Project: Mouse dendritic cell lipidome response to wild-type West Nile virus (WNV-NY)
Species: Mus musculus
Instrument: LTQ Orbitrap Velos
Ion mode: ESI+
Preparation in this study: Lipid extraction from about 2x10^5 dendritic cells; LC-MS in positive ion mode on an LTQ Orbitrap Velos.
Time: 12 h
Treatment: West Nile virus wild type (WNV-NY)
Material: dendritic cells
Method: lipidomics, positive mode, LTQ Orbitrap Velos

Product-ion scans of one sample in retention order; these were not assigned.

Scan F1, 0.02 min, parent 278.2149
1) 95.086   185
2) 107.968   186
3) 109.102   266
4) 123.118   194
5) 135.119   200
6) 149.134   243
7) 243.214   475
8) 251.048   203
9) 252.933   197
10) 261.225   999

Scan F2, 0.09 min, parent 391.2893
1) 71.078   189
2) 113.103   435
3) 148.963   747
4) 166.969   236
5) 261.052   203
6) 279.157   999
7) 349.713   22
8) 372.973   118
9) 373.928   77
10) 383.017   25

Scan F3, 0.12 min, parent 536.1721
1) 149.046   514
2) 167.057   251
3) 221.086   90
4) 223.066   82
5) 225.045   79
6) 281.054   474
7) 299.065   999
8) 344.979   298
9) 359.032   140
10) 415.041   228

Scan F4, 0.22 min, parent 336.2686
1) 115.040   999
2) 128.955   314
3) 144.929   272
4) 151.017   367
5) 163.017   490
6) 175.017   379
7) 222.116   213
8) 227.050   286
9) 248.130   462
10) 280.158   576

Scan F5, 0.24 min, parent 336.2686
1) 238.160   151
2) 264.243   999
3) 276.283   154
4) 280.294   702
5) 291.261   370
6) 301.255   245
7) 304.233   137
8) 318.175   539
9) 319.203   369
10) 327.846   121

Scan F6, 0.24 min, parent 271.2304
1) 121.102   43
2) 128.955   109
3) 135.118   335
4) 153.129   417
5) 163.112   53
6) 181.125   68
7) 191.193   44
8) 199.135   572
9) 217.146   999
10) 253.182   157

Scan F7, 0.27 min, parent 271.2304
1) 163.170   25
2) 179.179   34
3) 198.132   26
4) 199.131   999
5) 200.158   31
6) 211.071   34
7) 213.213   34
8) 217.194   41
9) 253.208   709
10) 254.113   70

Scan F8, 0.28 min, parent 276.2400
1) 121.102   107
2) 135.118   160
3) 147.119   146
4) 149.134   179
5) 161.134   309
6) 175.150   258
7) 220.135   332
8) 231.213   104
9) 241.198   387
10) 259.208   999

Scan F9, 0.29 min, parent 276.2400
1) 149.170   30
2) 161.188   60
3) 175.089   88
4) 177.198   29
5) 220.124   180
6) 231.142   29
7) 234.129   58
8) 241.146   255
9) 258.283   108
10) 259.188   999

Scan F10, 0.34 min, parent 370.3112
1) 106.113   31
2) 138.995   68
3) 195.038   266
4) 198.117   30
5) 200.121   29
6) 220.133   203
7) 225.020   38
8) 274.773   33
9) 328.083   47
10) 334.239   999

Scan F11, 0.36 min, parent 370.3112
1) 200.220   80
2) 282.173   97
3) 294.236   255
4) 307.310   99
5) 325.257   157
6) 329.038   99
7) 334.217   999
8) 335.191   147
9) 352.066   168
10) 353.185   120

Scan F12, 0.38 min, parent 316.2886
1) 201.142   291
2) 253.214   400
3) 257.145   380
4) 271.232   805
5) 273.739   420
6) 280.351   999
7) 288.186   181
8) 295.971   221
9) 297.015   220
10) 300.267   219

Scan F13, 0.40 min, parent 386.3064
1) 276.190   999
2) 293.256   104
3) 294.217   306
4) 323.234   192
5) 339.280   99
6) 341.340   211
7) 350.162   79
8) 351.250   51
9) 368.271   104
10) 369.194   200

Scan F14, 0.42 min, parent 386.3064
1) 275.329   112
2) 276.272   999
3) 286.131   54
4) 293.262   106
5) 294.302   360
6) 323.273   248
7) 339.322   122
8) 341.187   82
9) 367.999   137
10) 369.085   193

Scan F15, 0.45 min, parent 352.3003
1) 237.128   238
2) 282.170   215
3) 289.221   242
4) 292.214   298
5) 294.350   212
6) 306.258   260
7) 307.272   755
8) 309.152   289
9) 334.313   999
10) 335.305   468

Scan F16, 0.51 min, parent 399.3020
1) 199.079   209
2) 255.206   49
3) 299.103   999
4) 299.740   30
5) 312.242   68
6) 353.230   30
7) 354.326   44
8) 381.057   134
9) 382.071   54
10) 389.934   36

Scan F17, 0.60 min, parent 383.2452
1) 294.362   154
2) 311.364   154
3) 312.161   182
4) 324.332   384
5) 325.295   344
6) 327.097   185
7) 337.393   185
8) 347.273   195
9) 365.120   999
10) 366.140   148

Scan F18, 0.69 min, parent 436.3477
1) 213.116   197
2) 229.825   97
3) 322.966   326
4) 373.298   105
5) 380.129   198
6) 391.269   999
7) 393.000   132
8) 417.978   204
9) 419.084   285
10) 420.099   140

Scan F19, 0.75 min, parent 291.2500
1) 151.063   278
2) 179.113   178
3) 231.122   93
4) 235.197   112
5) 245.293   266
6) 247.046   105
7) 263.130   110
8) 273.152   999
9) 274.214   668
10) 275.240   550

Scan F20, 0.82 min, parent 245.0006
1) 83.078   118
2) 135.030   46
3) 146.969   999
4) 151.028   63
5) 163.070   91
6) 178.931   163
7) 201.203   52
8) 209.116   49
9) 217.228   216
10) 227.131   250

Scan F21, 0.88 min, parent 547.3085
1) 456.521   300
2) 475.020   199
3) 486.085   311
4) 491.179   291
5) 510.529   189
6) 522.975   520
7) 529.196   792
8) 530.074   999
9) 532.056   206
10) 538.031   297

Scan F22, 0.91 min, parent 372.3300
1) 309.137   407
2) 316.200   223
3) 327.147   847
4) 329.741   176
5) 334.247   457
6) 336.135   441
7) 354.049   364
8) 355.170   728
9) 356.139   999
10) 357.158   174

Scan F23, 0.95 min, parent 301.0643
1) 227.170   658
2) 229.218   162
3) 230.229   65
4) 245.016   374
5) 255.185   254
6) 256.300   63
7) 259.126   203
8) 265.126   119
9) 283.173   999
10) 284.078   241

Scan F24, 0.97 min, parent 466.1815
1) 334.251   66
2) 337.839   55
3) 380.961   64
4) 394.262   51
5) 408.462   95
6) 422.249   87
7) 448.087   347
8) 449.103   999
9) 450.076   73
10) 456.926   89

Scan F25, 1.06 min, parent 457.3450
1) 172.139   202
2) 230.259   252
3) 250.900   361
4) 383.234   116
5) 397.166   128
6) 399.226   999
7) 411.403   239
8) 412.993   228
9) 439.349   393
10) 440.056   186

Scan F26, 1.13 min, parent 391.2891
1) 113.134   292
2) 148.968   979
3) 166.992   209
4) 261.021   175
5) 262.130   53
6) 279.105   999
7) 355.019   75
8) 359.227   66
9) 373.244   346
10) 374.171   139

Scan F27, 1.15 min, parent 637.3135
1) 208.985   24
2) 305.136   23
3) 337.026   50
4) 386.379   22
5) 393.091   147
6) 461.792   21
7) 501.723   24
8) 525.185   269
9) 581.249   999
10) 637.313   156

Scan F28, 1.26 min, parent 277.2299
1) 149.107   92
2) 193.189   122
3) 203.148   151
4) 231.131   187
5) 241.131   249
6) 242.213   333
7) 245.240   96
8) 249.216   351
9) 259.175   431
10) 260.174   999

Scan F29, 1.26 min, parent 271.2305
1) 98.089   282
2) 98.976   405
3) 101.061   283
4) 135.117   314
5) 172.957   323
6) 199.135   441
7) 217.146   560
8) 231.924   999
9) 253.123   357
10) 253.163   359

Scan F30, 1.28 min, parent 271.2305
1) 183.044   89
2) 187.045   132
3) 198.216   113
4) 199.189   462
5) 210.983   106
6) 222.999   68
7) 225.228   92
8) 235.259   297
9) 253.133   999
10) 254.057   73

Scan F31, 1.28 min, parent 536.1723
1) 149.046   438
2) 167.057   223
3) 221.086   65
4) 223.065   79
5) 239.099   64
6) 281.054   484
7) 299.065   999
8) 344.980   230
9) 359.033   137
10) 415.041   472

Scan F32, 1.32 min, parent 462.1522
1) 322.153   106
2) 376.946   139
3) 382.200   102
4) 402.119   250
5) 417.370   140
6) 418.072   93
7) 433.222   632
8) 444.059   398
9) 445.168   999
10) 455.794   122

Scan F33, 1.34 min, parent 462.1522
1) 295.195   96
2) 377.027   85
3) 392.768   142
4) 417.362   69
5) 418.176   198
6) 430.153   102
7) 433.236   826
8) 444.245   428
9) 445.107   999
10) 453.376   252

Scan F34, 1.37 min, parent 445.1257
1) 341.012   48
2) 361.293   46
3) 409.414   61
4) 413.137   41
5) 418.054   42
6) 423.493   41
7) 427.040   268
8) 428.487   196
9) 429.103   999
10) 436.764   66

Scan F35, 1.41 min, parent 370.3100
1) 307.108   108
2) 308.147   62
3) 312.242   137
4) 325.249   77
5) 328.671   161
6) 334.296   999
7) 335.223   96
8) 352.069   118
9) 353.040   265
10) 355.116   98

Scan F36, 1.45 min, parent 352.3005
1) 220.230   277
2) 226.195   178
3) 263.175   175
4) 289.226   195
5) 291.295   172
6) 294.285   387
7) 307.253   415
8) 324.184   293
9) 334.242   999
10) 335.151   582

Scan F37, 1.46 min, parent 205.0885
1) 132.957   363
2) 138.828   358
3) 149.134   490
4) 162.930   776
5) 164.922   999
6) 176.942   321
7) 187.114   744
8) 187.148   403

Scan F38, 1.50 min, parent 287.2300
1) 97.006   29
2) 98.985   33
3) 125.001   75
4) 160.979   79
5) 162.975   31
6) 177.069   999
7) 178.073   20
8) 222.971   60
9) 224.968   115
10) 287.234   49

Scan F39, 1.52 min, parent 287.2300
1) 163.199   106
2) 177.120   769
3) 178.100   106
4) 205.105   108
5) 226.190   98
6) 227.285   91
7) 241.981   167
8) 255.133   178
9) 269.257   999
10) 270.226   145

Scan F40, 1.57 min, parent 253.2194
1) 153.104   82
2) 157.144   63
3) 169.204   60
4) 177.080   63
5) 195.136   56
6) 199.096   59
7) 207.219   103
8) 217.242   568
9) 225.268   79
10) 235.175   999

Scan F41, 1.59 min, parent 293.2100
1) 164.111   102
2) 170.151   85
3) 171.071   91
4) 181.147   109
5) 237.135   67
6) 257.250   44
7) 258.147   115
8) 275.269   558
9) 276.143   999
10) 277.124   101

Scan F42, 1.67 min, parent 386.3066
1) 276.282   999
2) 294.286   423
3) 323.294   245
4) 324.312   77
5) 341.316   445
6) 344.957   99
7) 350.435   77
8) 351.238   71
9) 368.232   530
10) 369.159   186

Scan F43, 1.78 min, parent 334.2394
1) 194.201   750
2) 219.206   96
3) 276.723   413
4) 288.209   169
5) 291.128   307
6) 292.092   177
7) 292.985   147
8) 303.045   107
9) 316.332   789
10) 317.245   999

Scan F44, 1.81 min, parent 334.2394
1) 194.111   587
2) 208.044   118
3) 214.990   119
4) 280.303   193
5) 288.355   127
6) 289.190   171
7) 290.013   230
8) 316.184   585
9) 317.054   772
10) 334.243   999

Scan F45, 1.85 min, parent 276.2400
1) 105.071   195
2) 133.103   197
3) 135.118   196
4) 147.118   158
5) 149.134   181
6) 159.119   191
7) 161.134   277
8) 175.150   228
9) 241.198   397
10) 259.208   999

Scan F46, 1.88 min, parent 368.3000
1) 142.049   68
2) 176.004   47
3) 198.114   999
4) 203.793   52
5) 244.823   45
6) 272.947   44
7) 290.178   231
8) 318.173   53
9) 350.200   526
10) 356.741   57

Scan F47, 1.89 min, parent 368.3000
1) 198.170   391
2) 221.150   38
3) 281.026   61
4) 290.192   160
5) 291.157   47
6) 310.319   121
7) 327.161   110
8) 332.115   66
9) 350.195   999
10) 351.165   301

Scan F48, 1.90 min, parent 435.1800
1) 98.985   398
2) 117.011   41
3) 165.033   159
4) 183.043   659
5) 208.954   46
6) 210.952   114
7) 212.948   30
8) 229.005   999
9) 379.110   173
10) 417.159   35

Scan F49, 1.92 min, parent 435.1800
1) 165.071   78
2) 183.102   148
3) 228.942   999
4) 320.976   63
5) 323.011   128
6) 324.923   67
7) 379.112   664
8) 379.871   32
9) 390.852   46
10) 417.339   64

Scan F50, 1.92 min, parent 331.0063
1) 98.985   999
2) 108.046   865
3) 114.971   40
4) 115.088   42
5) 175.018   56
6) 176.991   73
7) 187.036   44
8) 238.050   91
9) 296.822   40
10) 300.275   40

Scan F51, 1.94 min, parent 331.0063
1) 108.116   158
2) 174.969   155
3) 177.134   66
4) 253.061   999
5) 255.030   483
6) 267.140   93
7) 289.141   130
8) 308.086   70
9) 313.158   421
10) 314.240   158

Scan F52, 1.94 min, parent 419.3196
1) 110.129   113
2) 129.844   106
3) 163.113   223
4) 219.176   221
5) 263.263   120
6) 268.938   112
7) 276.702   128
8) 307.053   446
9) 363.116   999

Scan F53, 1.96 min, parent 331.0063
1) 108.090   51
2) 176.992   107
3) 231.057   45
4) 253.030   999
5) 254.959   631
6) 258.867   60
7) 275.264   41
8) 303.259   38
9) 313.147   335
10) 314.108   50

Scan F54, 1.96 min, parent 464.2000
1) 165.033   149
2) 183.043   433
3) 194.060   180
4) 212.071   83
5) 229.005   999
6) 258.032   94
7) 379.113   195
8) 417.162   236
9) 435.173   993
10) 464.201   156

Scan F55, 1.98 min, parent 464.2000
1) 165.051   50
2) 194.019   61
3) 229.038   84
4) 257.991   328
5) 379.133   45
6) 417.214   131
7) 419.252   207
8) 435.119   999
9) 446.266   108
10) 447.231   92

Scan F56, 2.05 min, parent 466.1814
1) 260.089   145
2) 363.227   92
3) 410.175   78
4) 421.152   189
5) 431.111   99
6) 434.275   509
7) 437.135   134
8) 449.318   999
9) 458.018   76
10) 466.185   167

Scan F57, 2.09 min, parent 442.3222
1) 285.077   79
2) 341.178   999
3) 355.083   44
4) 379.312   109
5) 386.348   82
6) 397.237   157
7) 399.006   66
8) 424.065   158
9) 424.680   47
10) 425.292   254

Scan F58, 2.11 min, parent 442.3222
1) 315.008   75
2) 341.170   999
3) 386.229   201
4) 387.272   50
5) 397.211   152
6) 398.057   49
7) 399.325   73
8) 424.108   191
9) 425.238   209
10) 433.064   55

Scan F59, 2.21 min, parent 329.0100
1) 98.985   999
2) 174.994   240
3) 176.991   100
4) 227.812   11
5) 251.006   22
6) 253.000   47
7) 257.851   14
8) 268.267   13
9) 291.012   11
10) 325.873   12

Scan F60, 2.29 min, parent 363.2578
1) 149.095   139
2) 247.101   388
3) 265.201   164
4) 276.167   93
5) 277.109   95
6) 307.144   84
7) 316.223   999
8) 332.212   126
9) 333.027   139
10) 345.316   243

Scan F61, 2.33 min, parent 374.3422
1) 214.992   199
2) 311.299   279
3) 319.067   373
4) 329.126   554
5) 332.981   187
6) 343.199   207
7) 354.931   206
8) 356.368   728
9) 357.179   999
10) 358.186   264

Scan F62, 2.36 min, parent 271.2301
1) 98.976   383
2) 128.955   552
3) 153.128   372
4) 157.142   360
5) 201.931   324
6) 217.145   999
7) 230.144   608
8) 231.923   493
9) 245.103   340
10) 260.098   305

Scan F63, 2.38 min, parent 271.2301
1) 149.074   145
2) 197.167   129
3) 199.174   318
4) 213.201   182
5) 228.083   164
6) 229.229   124
7) 235.278   370
8) 239.283   171
9) 243.156   108
10) 253.218   999

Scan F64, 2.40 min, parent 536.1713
1) 149.046   551
2) 167.057   227
3) 221.085   112
4) 223.066   63
5) 225.045   67
6) 281.053   370
7) 299.064   999
8) 344.979   332
9) 359.030   101
10) 415.041   180

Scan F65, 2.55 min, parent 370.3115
1) 241.895   147
2) 267.253   213
3) 285.968   224
4) 312.303   238
5) 329.132   353
6) 334.238   924
7) 337.955   185
8) 352.148   999
9) 353.119   738
10) 355.169   659

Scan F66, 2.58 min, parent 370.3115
1) 281.947   232
2) 307.194   262
3) 329.077   341
4) 334.229   999
5) 335.268   595
6) 338.164   255
7) 352.291   600
8) 353.251   856
9) 355.192   244
10) 361.678   355

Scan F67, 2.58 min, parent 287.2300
1) 97.006   25
2) 98.985   33
3) 125.001   67
4) 160.978   80
5) 162.975   50
6) 177.069   999
7) 222.971   57
8) 224.968   116
9) 270.188   38
10) 287.232   62

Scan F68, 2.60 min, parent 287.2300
1) 177.001   999
2) 223.041   220
3) 224.956   258
4) 231.071   201
5) 241.039   121
6) 255.006   122
7) 259.082   531
8) 269.183   538
9) 270.236   179
10) 271.209   125

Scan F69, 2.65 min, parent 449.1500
1) 260.994   76
2) 267.298   37
3) 337.027   281
4) 393.090   999
5) 449.151   266

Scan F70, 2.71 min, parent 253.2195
1) 111.153   91
2) 137.139   46
3) 155.164   46
4) 174.925   68
5) 177.002   63
6) 193.187   52
7) 207.257   179
8) 217.168   207
9) 235.192   999
10) 236.124   81

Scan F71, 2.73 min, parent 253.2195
1) 109.129   50
2) 111.052   43
3) 127.154   91
4) 141.167   89
5) 163.150   65
6) 174.892   65
7) 207.170   143
8) 217.237   219
9) 235.129   999
10) 236.180   38

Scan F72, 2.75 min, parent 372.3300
1) 222.233   181
2) 260.245   173
3) 274.327   292
4) 309.082   376
5) 327.087   854
6) 334.266   179
7) 336.288   510
8) 354.213   641
9) 355.238   999
10) 356.135   886

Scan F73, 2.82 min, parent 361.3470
1) 271.167   25
2) 276.011   30
3) 287.200   32
4) 315.146   136
5) 316.257   999
6) 317.227   33
7) 326.901   27
8) 343.157   204
9) 344.271   30
10) 352.031   28

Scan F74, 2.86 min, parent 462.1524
1) 317.092   122
2) 354.027   119
3) 396.855   135
4) 417.311   219
5) 430.249   158
6) 433.135   560
7) 444.167   423
8) 445.220   999
9) 445.991   167
10) 446.678   121

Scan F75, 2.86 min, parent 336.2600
1) 94.947   148
2) 138.960   159
3) 151.016   283
4) 159.081   170
5) 159.923   142
6) 163.017   358
7) 175.018   252
8) 194.118   393
9) 227.047   180
10) 318.265   999

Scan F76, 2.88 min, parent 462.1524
1) 377.118   75
2) 384.276   79
3) 399.265   143
4) 417.367   117
5) 419.140   72
6) 430.243   140
7) 433.339   138
8) 444.005   147
9) 445.148   999
10) 446.215   155

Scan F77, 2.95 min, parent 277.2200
1) 149.074   54
2) 165.165   62
3) 203.014   60
4) 221.065   266
5) 231.194   113
6) 241.247   60
7) 242.143   242
8) 245.082   88
9) 259.225   262
10) 260.150   999

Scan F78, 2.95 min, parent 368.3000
1) 158.943   69
2) 171.994   56
3) 198.114   999
4) 249.795   62
5) 290.177   231
6) 300.103   60
7) 324.245   61
8) 327.084   159
9) 350.200   569

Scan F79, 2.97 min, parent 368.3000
1) 198.041   204
2) 290.294   172
3) 309.152   65
4) 323.275   101
5) 325.993   55
6) 327.187   265
7) 332.268   68
8) 336.247   69
9) 350.161   999
10) 351.275   152

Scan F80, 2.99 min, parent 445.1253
1) 249.006   26
2) 341.047   52
3) 385.038   52
4) 387.107   35
5) 399.324   47
6) 413.099   38
7) 426.936   145
8) 428.138   103
9) 429.040   999
10) 436.325   55

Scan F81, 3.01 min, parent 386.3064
1) 259.301   115
2) 276.135   999
3) 292.231   104
4) 293.288   123
5) 294.260   214
6) 323.263   414
7) 339.254   101
8) 341.233   477
9) 368.122   143
10) 369.139   359

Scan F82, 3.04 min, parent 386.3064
1) 276.177   999
2) 287.224   71
3) 293.304   195
4) 294.261   152
5) 323.310   190
6) 341.240   282
7) 351.236   62
8) 354.160   105
9) 368.165   246
10) 369.174   470

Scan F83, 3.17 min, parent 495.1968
1) 117.011   90
2) 181.028   308
3) 313.123   163
4) 331.134   999
5) 369.186   378
6) 377.095   572
7) 387.197   398
8) 409.122   180
9) 433.158   717
10) 465.185   112

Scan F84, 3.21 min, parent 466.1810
1) 259.017   37
2) 350.197   39
3) 388.293   110
4) 422.112   50
5) 422.944   51
6) 424.163   44
7) 434.172   999
8) 435.084   50
9) 448.075   112
10) 449.114   667

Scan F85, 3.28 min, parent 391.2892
1) 113.057   390
2) 148.963   999
3) 167.055   302
4) 260.046   118
5) 261.077   256
6) 275.077   115
7) 279.114   867
8) 347.068   136
9) 373.243   531
10) 374.120   117

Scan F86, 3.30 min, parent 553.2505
1) 431.798   62
2) 434.467   62
3) 452.096   76
4) 490.162   56
5) 495.228   999
6) 496.952   118
7) 530.996   69
8) 535.100   162
9) 535.908   93
10) 544.491   75

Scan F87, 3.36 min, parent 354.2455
1) 103.132   366
2) 175.108   228
3) 252.022   51
4) 254.153   54
5) 266.903   105
6) 268.960   45
7) 270.020   43
8) 293.132   83
9) 336.173   999
10) 337.180   434

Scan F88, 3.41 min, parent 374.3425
1) 238.853   77
2) 297.193   82
3) 311.245   597
4) 315.988   84
5) 319.130   94
6) 329.146   999
7) 329.945   140
8) 351.671   102
9) 357.336   221
10) 358.396   109

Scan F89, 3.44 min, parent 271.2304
1) 204.075   577
2) 208.974   485
3) 253.161   999

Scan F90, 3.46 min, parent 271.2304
1) 167.206   91
2) 171.223   116
3) 186.937   116
4) 199.119   123
5) 210.990   120
6) 217.254   174
7) 239.155   169
8) 243.165   113
9) 253.211   999
10) 254.221   95

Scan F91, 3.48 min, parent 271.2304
1) 109.140   61
2) 197.082   115
3) 199.123   156
4) 211.123   93
5) 215.141   97
6) 217.117   60
7) 227.065   134
8) 235.211   130
9) 239.187   179
10) 253.150   999

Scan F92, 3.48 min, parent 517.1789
1) 382.673   5
2) 409.179   117
3) 410.183   18
4) 455.141   127
5) 456.144   15
6) 487.167   48
7) 517.178   999

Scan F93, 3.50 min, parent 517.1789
1) 409.293   610
2) 455.181   999
3) 456.331   231
4) 472.254   182
5) 481.169   201
6) 482.133   118
7) 487.248   674
8) 488.427   127
9) 499.203   158
10) 500.380   205

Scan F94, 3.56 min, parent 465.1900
1) 195.043   108
2) 213.054   508
3) 259.016   445
4) 331.134   885
5) 369.187   184
6) 377.095   382
7) 387.197   582
8) 409.118   110
9) 433.158   999
10) 465.184   195

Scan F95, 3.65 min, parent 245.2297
1) 119.159   201
2) 133.078   494
3) 147.177   656
4) 151.183   280
5) 163.212   341
6) 171.128   317
7) 175.177   932
8) 203.101   215
9) 227.194   999
10) 230.045   286

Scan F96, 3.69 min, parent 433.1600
1) 210.936   57
2) 321.100   582
3) 322.922   239
4) 347.123   74
5) 349.355   42
6) 377.092   999
7) 377.894   102
8) 388.276   52
9) 415.037   107
10) 416.256   79

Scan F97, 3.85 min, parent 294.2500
1) 165.129   14
2) 179.145   11
3) 231.213   20
4) 241.198   31
5) 249.224   174
6) 259.209   79
7) 277.219   999

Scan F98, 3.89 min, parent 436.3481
1) 229.217   131
2) 322.891   273
3) 324.870   202
4) 380.109   202
5) 384.757   153
6) 391.333   999
7) 393.164   220
8) 418.127   219
9) 418.970   305
10) 420.363   129

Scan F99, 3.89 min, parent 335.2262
1) 91.979   17
2) 106.024   20
3) 107.887   20
4) 128.955   35
5) 176.039   17
6) 225.872   24
7) 228.134   18
8) 252.276   19
9) 291.840   21
10) 317.262   999

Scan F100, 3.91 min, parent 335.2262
1) 149.164   104
2) 195.205   67
3) 205.089   63
4) 230.271   33
5) 233.123   33
6) 259.163   40
7) 277.167   130
8) 278.058   54
9) 317.329   999
10) 318.220   231
